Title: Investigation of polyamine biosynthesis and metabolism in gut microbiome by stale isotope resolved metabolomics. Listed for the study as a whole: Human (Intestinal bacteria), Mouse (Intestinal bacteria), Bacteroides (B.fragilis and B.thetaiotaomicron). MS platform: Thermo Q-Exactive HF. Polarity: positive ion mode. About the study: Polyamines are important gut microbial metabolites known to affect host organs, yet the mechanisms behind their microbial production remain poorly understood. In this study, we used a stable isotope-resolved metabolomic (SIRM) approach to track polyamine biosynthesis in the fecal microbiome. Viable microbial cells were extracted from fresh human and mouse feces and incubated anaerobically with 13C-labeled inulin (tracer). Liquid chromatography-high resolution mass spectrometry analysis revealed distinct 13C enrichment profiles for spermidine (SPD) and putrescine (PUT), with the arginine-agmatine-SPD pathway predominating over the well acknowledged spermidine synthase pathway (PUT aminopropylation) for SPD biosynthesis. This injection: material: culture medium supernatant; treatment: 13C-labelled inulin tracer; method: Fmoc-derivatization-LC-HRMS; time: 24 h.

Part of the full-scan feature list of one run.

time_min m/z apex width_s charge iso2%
6.36 81.070 2.0e6 1 - -
6.37 102.128 1.2e6 4 - -
6.37 420.136 6.9e5 6 - -
6.38 81.070 1.9e6 3 - -
6.38 130.154 8.1e5 6 - -
6.40 136.021 1.8e6 5 - -
6.41 79.055 1.8e6 5 - -
6.41 149.045 5.9e5 6 - -
6.42 81.070 2.1e6 2 - -
6.43 116.053 1.7e6 15 1 -
6.44 91.039 1.6e6 4 - -
6.44 404.104 6.4e5 5 - -
6.44 87.045 6.4e5 22 - -
6.44 136.021 1.7e6 4 - -
6.45 215.033 7.6e5 6 1 14
6.46 212.023 9.7e5 6 - -
6.46 130.154 9.0e5 7 - -
6.46 129.127 7.6e5 7 - -
6.46 214.030 2.8e6 6 - -
6.46 298.060 2.1e6 6 - -
6.46 166.026 1.5e6 5 - -
6.47 114.092 2.7e6 2 - -
6.47 85.065 8.6e5 14 1 -
6.50 104.050 2.5e6 3 - -
6.50 136.021 1.7e6 2 - -
6.50 115.112 1.2e6 10 - -
6.51 88.113 9.3e5 12 - -
6.51 108.053 9.0e5 3 - -
6.51 95.086 6.5e5 14 - -
6.52 130.154 8.9e5 8 - -
6.52 183.080 5.4e5 123 - -
6.52 118.086 6.6e5 150 - -
6.54 104.050 2.3e6 2 - -
6.54 85.065 8.5e5 3 - -
6.54 114.092 2.6e6 1 - -
6.54 148.112 6.2e5 6 - -
6.55 81.070 2.2e6 10 - -
6.55 136.021 1.7e6 3 - -
6.55 166.123 1.3e6 6 - -
6.55 102.128 1.3e6 5 1 -
6.56 114.092 2.7e6 2 - -
6.56 104.050 2.1e6 4 - -
6.60 102.128 1.3e6 4 - -
6.60 80.050 1.3e6 7 - -
6.60 446.115 9.1e5 7 - -
6.61 102.092 6.9e5 21 - -
6.61 261.179 5.0e5 6 - -
6.62 208.097 6.2e5 6 - -
6.63 262.183 1.6e6 7 - -
6.63 180.175 1.5e6 5 1 -
6.63 289.248 9.4e5 7 - -
6.63 208.169 5.8e5 6 1 -
6.63 198.185 1.3e6 6 1 -
6.63 195.080 8.9e5 8 1 -
6.63 270.011 5.7e5 6 - -
6.63 428.104 5.1e5 6 - -
6.63 163.148 5.0e5 8 - -
6.64 136.021 1.7e6 5 - -
6.64 130.154 9.2e5 5 - -
6.64 542.279 5.6e5 9 1 -
6.65 114.092 2.7e6 6 - -
6.65 116.053 1.7e6 1 - -
6.66 88.113 9.2e5 12 - -
6.66 136.021 1.7e6 3 - -
6.66 102.128 1.3e6 2 - -
6.67 104.050 2.7e6 1 - -
6.67 190.126 1.1e6 6 1 -
6.67 88.076 5.5e5 259 - -
6.67 91.039 1.7e6 17 - -
6.67 149.045 6.3e5 6 - -
6.68 231.986 9.7e5 6 - -
6.68 170.117 8.3e5 6 1 -
6.68 153.019 7.6e5 6 - -
6.68 95.086 6.6e5 21 - -
6.68 195.138 6.5e5 9 - -
6.68 229.979 6.4e5 5 - -
6.68 151.012 5.5e5 6 - -
6.70 80.050 1.3e6 8 - -
6.70 102.128 1.2e6 2 - -
6.70 149.045 5.5e5 2 - -
6.70 104.050 2.6e6 1 - -
6.70 216.159 2.1e6 6 1 -
6.71 114.092 2.6e6 8 - -
6.71 295.094 7.8e5 8 - -
6.72 81.070 2.3e6 3 - -
6.72 129.127 8.1e5 31 - -
6.72 104.050 2.9e6 1 - -
6.72 324.123 1.2e6 6 - -
6.73 465.157 6.1e5 6 - -
6.73 234.022 5.1e5 6 1 -
6.74 299.127 6.7e5 6 - -
6.74 448.131 5.8e5 6 - -
6.75 85.065 9.4e5 2 - -
6.76 102.128 1.3e6 5 - -
6.76 102.092 7.0e5 6 - -
6.76 136.021 1.7e6 5 - -
6.76 130.154 1.1e6 12 - -
6.76 166.159 8.8e5 6 1 -
6.77 211.180 2.6e6 6 1 -
6.78 131.156 5.4e5 84 - -
